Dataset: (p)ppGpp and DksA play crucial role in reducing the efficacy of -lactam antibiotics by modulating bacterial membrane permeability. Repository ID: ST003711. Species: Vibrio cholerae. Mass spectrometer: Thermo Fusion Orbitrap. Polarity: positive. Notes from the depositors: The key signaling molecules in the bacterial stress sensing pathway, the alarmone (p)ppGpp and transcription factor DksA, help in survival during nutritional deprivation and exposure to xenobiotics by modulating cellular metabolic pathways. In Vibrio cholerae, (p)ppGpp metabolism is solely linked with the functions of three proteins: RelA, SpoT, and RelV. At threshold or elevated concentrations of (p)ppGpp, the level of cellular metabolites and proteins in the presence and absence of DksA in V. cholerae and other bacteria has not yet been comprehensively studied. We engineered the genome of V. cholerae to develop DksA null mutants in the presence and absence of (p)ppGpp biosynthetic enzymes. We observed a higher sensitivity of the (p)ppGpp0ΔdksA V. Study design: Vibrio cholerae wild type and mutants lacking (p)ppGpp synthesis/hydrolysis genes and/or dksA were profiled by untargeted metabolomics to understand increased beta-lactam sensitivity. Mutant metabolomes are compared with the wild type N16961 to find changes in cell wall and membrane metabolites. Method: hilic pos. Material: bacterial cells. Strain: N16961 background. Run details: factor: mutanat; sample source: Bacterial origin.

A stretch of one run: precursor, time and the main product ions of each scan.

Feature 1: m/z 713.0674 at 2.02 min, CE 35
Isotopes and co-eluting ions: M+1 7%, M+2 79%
strong (>30%): 177.0443 179.0414
medium (5-30%): 181.0383 283.0510 285.0481 287.0451 336.0546 338.0515 340.0486
weak (<5%): 71.0374 88.0640 105.0906 141.0675 230.0476 232.0447 289.0426 342.0458

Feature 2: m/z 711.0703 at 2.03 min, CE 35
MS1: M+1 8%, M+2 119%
strong (>30%): 88.0641 177.0443 179.0413 283.0511 285.0482 338.0516
medium (5-30%): 71.0375 90.0611 181.0383 230.0476 232.0447 287.0452 336.0546 340.0486
weak (<5%): 73.0346 105.0907 124.0409 194.0707 196.0678 389.0579 391.0552 393.0522

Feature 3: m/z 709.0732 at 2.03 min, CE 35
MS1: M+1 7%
strong (>30%): 88.0641 177.0442 283.0511 285.0482 336.0545
medium (5-30%): 71.0375 179.0413 230.0476 338.0516
weak (<5%): 90.0611 105.0907 124.0408 194.0709 196.0679 232.0445 389.0572 391.0552

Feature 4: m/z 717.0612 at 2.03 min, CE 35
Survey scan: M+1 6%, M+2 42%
strong (>30%): 88.0641 177.0442 179.0413 181.0383 285.0482 287.0452 289.0422 340.0487 342.0458
medium (5-30%): 71.0375 73.0345 90.0611 183.0354 232.0447 234.0417 283.0511 291.0395 338.0517 344.0428
weak (<5%): 105.0907 196.0675 395.0489

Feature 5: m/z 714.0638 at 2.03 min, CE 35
strong (>30%): 88.0641 177.0441 179.0412 283.0510 285.0481 287.0451 338.0516 340.0487
medium (5-30%): 71.0374 90.0612 178.0413 180.0382 181.0382 232.0447 284.0471 286.0441 288.0409 289.0421 336.0546 339.0492 341.0462 342.0452

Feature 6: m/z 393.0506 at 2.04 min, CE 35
strong (>30%): 376.2610
medium (5-30%): 302.1874
weak (<5%): 57.0703 209.1291 218.1293 275.1757 292.2030 293.1873

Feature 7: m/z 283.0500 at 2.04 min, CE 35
strong (>30%): 75.9597 107.0108 136.9704 223.0978

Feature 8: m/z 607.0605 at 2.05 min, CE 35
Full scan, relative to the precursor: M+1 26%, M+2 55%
strong (>30%): 88.0641 177.0444 179.0413 285.0482 287.0453 338.0514 340.0483
medium (5-30%): 71.0373 90.0610 180.9296 181.0381 232.0458 283.0508 289.0427 342.0454 393.0527 522.2844 535.5892

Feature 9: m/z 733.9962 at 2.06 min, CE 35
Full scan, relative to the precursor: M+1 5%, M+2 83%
strong (>30%): 91.9669 108.9935 197.9736 199.9707 305.9775 307.9746 358.9810 360.9782
medium (5-30%): 93.9639 110.9906 126.0199 201.9680 250.9774 252.9743 254.9712 303.9805 309.9714 356.9841 362.9755
weak (<5%): 55.9900 109.9773 128.0170

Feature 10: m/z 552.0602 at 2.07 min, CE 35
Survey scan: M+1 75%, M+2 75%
strong (>30%): 71.0375 88.0641 177.0441 179.0414 283.0515 285.0481 287.0449 338.0514
medium (5-30%): 73.0344 82.8846 90.0610 105.0906 147.9240 181.0379 200.9151 232.0449 336.0535 340.0482 391.0568 393.0548 444.0577 446.0573

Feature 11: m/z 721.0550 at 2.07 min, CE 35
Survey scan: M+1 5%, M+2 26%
strong (>30%): 90.0611 179.0413 181.0383 287.0452 289.0423 291.0393 342.0455
medium (5-30%): 71.0372 73.0344 88.0641 177.0441 183.0354 196.0675 232.0443 234.0420 236.0380 285.0481 305.9769 340.0490 344.0433 358.9815
weak (<5%): 105.0906

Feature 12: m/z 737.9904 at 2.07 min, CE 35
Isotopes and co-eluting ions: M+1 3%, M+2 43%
strong (>30%): 91.9669 93.9639 108.9935 110.9906 199.9707 201.9680 305.9775 307.9747 309.9718 360.9781 362.9756
medium (5-30%): 109.9772 112.9886 126.0199 197.9734 252.9742 254.9713 311.9695 338.0517 358.9815 364.9726 549.4891

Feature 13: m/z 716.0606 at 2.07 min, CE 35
strong (>30%): 88.0641 177.0442 179.0412 181.0383 285.0481 287.0451 289.0420 340.0487
medium (5-30%): 71.0375 73.0344 90.0611 180.0381 232.0444 283.0513 286.0434 288.0415 338.0513 339.0491 341.0464 342.0455 393.0516 575.5065

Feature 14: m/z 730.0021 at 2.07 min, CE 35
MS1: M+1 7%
strong (>30%): 91.9669 108.9935 197.9736 303.9807 305.9776 356.9839 358.9807
medium (5-30%): 109.9774 110.9904 126.0198 199.9708 250.9769 252.9743
weak (<5%): 55.9900 74.9439 93.9637 167.0768 201.9355 215.0003 399.3365 471.1686 557.4500

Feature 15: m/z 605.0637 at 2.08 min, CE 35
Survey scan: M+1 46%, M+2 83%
strong (>30%): 88.0641 177.0441 179.0413 283.0506 285.0483 287.0455
medium (5-30%): 54.9225 71.0374 82.9039 112.0277 219.9016 232.0448 326.9003 336.0547 338.0517 340.0492 391.0567 583.1819

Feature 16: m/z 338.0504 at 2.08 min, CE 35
strong (>30%): 54.9954 56.0486 105.8535 109.1354 114.8933 177.0442 233.0939

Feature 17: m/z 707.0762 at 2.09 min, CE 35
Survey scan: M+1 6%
strong (>30%): 177.0442 283.0511 336.0546
medium (5-30%): 71.0375 88.0641 230.0477
weak (<5%): 76.0873 105.0907 124.0408 194.0708 247.0751 389.0580

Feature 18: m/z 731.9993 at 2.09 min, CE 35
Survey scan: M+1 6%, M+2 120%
strong (>30%): 91.9669 108.9935 197.9736 199.9707 303.9805 305.9776 358.9811
medium (5-30%): 93.9640 109.9775 110.9906 126.0202 250.9769 252.9743 307.9747 356.9844 360.9784
weak (<5%): 55.9899 128.0170 201.9680 211.2567 248.7936 254.9715

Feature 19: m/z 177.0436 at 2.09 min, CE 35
strong (>30%): 173.5331 173.5482 173.5574
medium (5-30%): 70.9323 81.4297 84.1221 85.0123 92.6702 125.1760 157.6600 166.3392 173.5228 173.5662 173.5774 175.1008

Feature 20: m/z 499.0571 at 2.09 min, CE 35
strong (>30%): 71.0375 88.0641 177.0442 179.0413
medium (5-30%): 73.0343 81.9561 90.0609 91.9822 105.0903 181.0383 192.7839 232.0447 285.0474 287.0446 423.1413 455.3672 478.1337

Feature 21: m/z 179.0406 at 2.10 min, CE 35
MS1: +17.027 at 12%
strong (>30%): 57.1485 60.7127 71.2548 71.3270 112.8456 122.5614 168.4624

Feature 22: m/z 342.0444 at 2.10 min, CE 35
strong (>30%): 88.0642 120.9963 149.8889 166.8669 206.1676 299.0873 321.8400

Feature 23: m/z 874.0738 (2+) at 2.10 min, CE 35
strong (>30%): 177.0443 179.0412 283.0515 285.0481 287.0450 338.0514 339.0509 340.0489 365.5525 366.5497 391.0556 393.0524 446.0553 472.5576 473.5563 499.0593
medium (5-30%): 71.0375 312.5480 336.0541 364.5536 444.0574 471.5604

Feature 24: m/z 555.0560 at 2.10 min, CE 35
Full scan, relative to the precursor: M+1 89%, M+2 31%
strong (>30%): 88.0638 177.0442 179.0412 181.0381 285.0481 287.0457 289.0422 340.0498
medium (5-30%): 59.9160 71.0374 90.0611 180.0379 232.0450 338.0513 342.0459 393.0515 395.0485

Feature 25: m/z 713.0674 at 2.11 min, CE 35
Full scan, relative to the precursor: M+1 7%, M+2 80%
strong (>30%): 177.0443 179.0414
medium (5-30%): 181.0383 283.0511 285.0481 287.0452 336.0545 338.0515 340.0486
weak (<5%): 71.0375 88.0640 105.0906 141.0674 230.0476 232.0448 289.0424 339.0501 342.0458

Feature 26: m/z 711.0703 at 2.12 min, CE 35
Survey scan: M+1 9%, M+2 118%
strong (>30%): 88.0641 177.0443 179.0413 283.0511 285.0482 338.0516
medium (5-30%): 71.0375 90.0611 230.0476 232.0447 287.0452 336.0545 340.0487
weak (<5%): 73.0345 105.0906 124.0408 181.0383 194.0708 196.0677 389.0582 391.0548 393.0523

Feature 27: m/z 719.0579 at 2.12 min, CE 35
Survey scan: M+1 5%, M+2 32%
strong (>30%): 88.0640 90.0611 179.0412 181.0383 285.0482 287.0452 289.0422 342.0457
medium (5-30%): 71.0375 73.0346 177.0441 183.0353 232.0447 234.0418 291.0392 338.0515 340.0487 344.0427
weak (<5%): 196.0677 236.0387 395.0480 397.0462

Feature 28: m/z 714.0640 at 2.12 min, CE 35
strong (>30%): 88.0641 177.0442 179.0413 283.0510 285.0482 287.0452 338.0516 340.0486
medium (5-30%): 71.0375 73.0345 90.0612 181.0383 232.0451 284.0473 286.0437 288.0416 289.0425 336.0546 339.0487 341.0465 342.0460 393.0520

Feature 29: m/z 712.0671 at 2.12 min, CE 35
strong (>30%): 88.0641 177.0442 179.0413 283.0511 285.0481 287.0453 338.0516
medium (5-30%): 71.0375 90.0612 178.0413 180.0381 181.0380 232.0444 284.0478 286.0439 336.0547 337.0526 339.0490 340.0486 391.0548 393.0520 523.4722

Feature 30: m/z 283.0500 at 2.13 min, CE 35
strong (>30%): 58.0686 78.0904 129.0577 160.1854 280.2331

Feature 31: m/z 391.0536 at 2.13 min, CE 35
strong (>30%): 57.9241 88.0640 149.0236 268.9833

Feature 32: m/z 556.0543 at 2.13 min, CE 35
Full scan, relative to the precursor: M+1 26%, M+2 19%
strong (>30%): 58.9068 88.0639 90.0611 179.0412 181.0382 285.0479 287.0448 289.0420 338.0502 340.0486 342.0453

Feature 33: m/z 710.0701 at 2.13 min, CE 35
strong (>30%): 88.0641 177.0442 179.0414 283.0511 285.0482 336.0548 338.0518
medium (5-30%): 71.0375 90.0609 124.0404 178.0410 194.0705 230.0478 232.0449 284.0487 286.0453 287.0457 337.0521 339.0511 340.0495 391.0553
weak (<5%): 89.0610

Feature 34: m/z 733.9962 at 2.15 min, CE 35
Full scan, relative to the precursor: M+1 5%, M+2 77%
strong (>30%): 91.9669 108.9935 110.9906 197.9735 199.9707 305.9776 307.9748 358.9812 360.9782
medium (5-30%): 93.9639 126.0198 201.9681 250.9770 252.9742 254.9715 303.9802 356.9840 362.9752
weak (<5%): 55.9900 109.9773 128.0170 309.9717

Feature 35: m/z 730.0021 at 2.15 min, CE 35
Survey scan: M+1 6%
strong (>30%): 91.9669 108.9935 197.9735 303.9802 305.9774 356.9843 358.9811
medium (5-30%): 93.9637 110.9906 126.0198 199.9707 250.9769 252.9743
weak (<5%): 55.9900 89.1121 158.0311 298.0383 358.9574 370.4536 475.1685 510.5005 518.0106

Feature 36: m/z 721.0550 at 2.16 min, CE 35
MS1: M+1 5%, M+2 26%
strong (>30%): 88.0638 90.0611 179.0411 181.0384 287.0452 289.0422 291.0387 342.0465
medium (5-30%): 71.0375 85.1056 142.0450 177.0442 183.0352 285.0481 289.9073 303.9794 305.9785 340.0475 344.0424 358.9812 549.4906 603.2720

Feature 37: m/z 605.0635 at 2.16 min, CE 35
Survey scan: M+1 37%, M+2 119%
strong (>30%): 88.0640 91.0184 106.8499 167.8911 177.0446 179.0413 283.0510 285.0482 338.0526 450.2458

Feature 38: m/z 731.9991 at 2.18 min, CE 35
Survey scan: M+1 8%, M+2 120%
strong (>30%): 91.9669 108.9935 197.9735 303.9806 305.9776 358.9811
medium (5-30%): 93.9638 109.9774 110.9906 126.0202 199.9707 250.9778 252.9740 307.9745 356.9841 360.9782
weak (<5%): 55.9900 128.0169 132.9936 201.9679 214.9997 439.2892

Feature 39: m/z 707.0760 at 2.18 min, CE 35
strong (>30%): 177.0443 283.0515 336.0542
medium (5-30%): 70.8823 71.0374 88.0639 94.9101 142.0301 170.1439 179.9602 195.8662 249.7495 270.0366 380.3596 422.5109 585.1733

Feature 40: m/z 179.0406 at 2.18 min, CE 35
strong (>30%): 51.0150 59.9736 119.0884 138.1384

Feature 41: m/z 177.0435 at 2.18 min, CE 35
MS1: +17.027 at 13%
strong (>30%): 57.0750 57.0820 63.0470 81.9500 132.0965

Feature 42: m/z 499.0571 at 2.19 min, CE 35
strong (>30%): 114.0916 192.1493 204.2049 208.1867 249.9213 332.8351

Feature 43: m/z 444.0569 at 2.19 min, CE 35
strong (>30%): 102.9980 163.1474 253.8447 272.0057 301.7939

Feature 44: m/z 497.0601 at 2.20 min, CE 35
strong (>30%): 50.0733 67.0660 68.0823 114.0918 149.9767 149.9930 149.9999 150.0083 178.7844 234.8841 298.7525 312.2626 471.8665

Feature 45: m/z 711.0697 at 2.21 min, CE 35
strong (>30%): 88.0639 177.0442 179.0408 283.0514 285.0482 336.0526 338.0524 629.4392
medium (5-30%): 67.0737 86.0898 94.0255 139.1306 171.8876 207.0730 232.8247 232.9639 325.2729 392.1450 399.3792 404.0159 477.2473

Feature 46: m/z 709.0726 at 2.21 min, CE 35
strong (>30%): 88.0640 177.0438 272.1600 283.0509 285.0488 336.0551 338.0519 484.3583
medium (5-30%): 53.9091 61.9657 109.9405 118.9498 280.0951 281.9325 344.2039

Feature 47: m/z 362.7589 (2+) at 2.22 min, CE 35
strong (>30%): 102.0919 362.7603
medium (5-30%): 58.0655 81.0703 84.0812 123.1175 140.1439 145.0499 202.1078 341.2451 541.3501 542.3508
weak (<5%): 57.0701 62.0603 116.0532 198.9788 234.0119 258.1711 284.1864 312.7163 524.2462 617.2035

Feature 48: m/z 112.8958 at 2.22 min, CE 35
strong (>30%): 61.9204 78.1108 111.0951 112.8961

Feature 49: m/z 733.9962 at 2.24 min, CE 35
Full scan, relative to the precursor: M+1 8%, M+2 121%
strong (>30%): 91.9667 108.9935 197.9733 305.9774 307.9746 358.9821 360.9785
medium (5-30%): 72.0942 110.9904 171.7993 175.0128 180.7858 199.9707 222.1116 252.9734 276.1762 303.9801 533.7632 678.8422

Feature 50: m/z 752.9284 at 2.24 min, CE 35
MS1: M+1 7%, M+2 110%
strong (>30%): 112.8962 129.9227 218.9029 220.9004 324.9093 326.9072 377.9126 379.9107
medium (5-30%): 58.0731 114.8934 131.9202 221.9220 293.0302 381.9069 409.7552 567.3135 667.5001 668.3065

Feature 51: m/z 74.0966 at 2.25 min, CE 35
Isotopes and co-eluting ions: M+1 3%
strong (>30%): 74.0969
medium (5-30%): 51.9597 52.1185 66.6174

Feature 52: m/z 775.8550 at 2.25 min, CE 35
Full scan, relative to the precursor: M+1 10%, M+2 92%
strong (>30%): 186.8291 188.8265 190.8235 239.8324 241.8299 294.8329 347.8367 349.8340 400.8404 402.8369
medium (5-30%): 54.9681 112.8960 156.1912 212.0594 243.8272 292.8357 345.8401 398.8473 404.8356 481.7450 541.4949

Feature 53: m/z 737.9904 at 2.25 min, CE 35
strong (>30%): 108.9934 112.8961 133.0863 549.4897
medium (5-30%): 110.9908 156.8414 161.0138 173.0458 212.1934 307.9758

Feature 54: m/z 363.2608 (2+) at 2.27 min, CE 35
strong (>30%): 102.0919 123.1174 363.2621
medium (5-30%): 58.0655 62.0602 81.0703 84.0813 103.0950 112.8963 114.8933 140.1441 145.0501 202.1081 341.2446 541.3503 542.3535
weak (<5%): 128.1073 193.1389 203.1116 212.1652 284.1865 585.3769

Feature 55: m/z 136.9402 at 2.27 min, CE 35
strong (>30%): 69.0457 81.0703 106.8754 110.0430

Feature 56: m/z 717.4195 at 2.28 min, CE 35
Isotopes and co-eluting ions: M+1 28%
strong (>30%): 575.5054 576.5086 717.4163
medium (5-30%): 86.0967 90.1015 112.8961 149.9601 149.9690 149.9768 149.9944 150.0029 157.8117 274.3383 310.2194 402.9529 408.2024 452.2038

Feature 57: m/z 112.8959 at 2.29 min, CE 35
strong (>30%): 55.5692 59.3965 67.2827 93.6056 112.8961
medium (5-30%): 56.6059 56.7373

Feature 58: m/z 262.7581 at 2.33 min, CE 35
strong (>30%): 112.8963 114.8937
medium (5-30%): 52.0478 54.0699 59.0494 67.9815 94.9299 158.8926 167.8882
weak (<5%): 67.0150 126.8977 205.8146

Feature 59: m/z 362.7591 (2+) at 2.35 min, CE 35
strong (>30%): 102.0919 362.7604
medium (5-30%): 58.0655 62.0604 81.0704 84.0813 123.1174 140.1439 145.0498 173.5351 202.1081 284.1867 541.3510
weak (<5%): 112.8960 128.1073 193.1388 203.1113 295.4518 341.2449 423.3227 542.3557 585.3778

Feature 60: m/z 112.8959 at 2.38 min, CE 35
strong (>30%): 107.1178 109.9861 112.8960
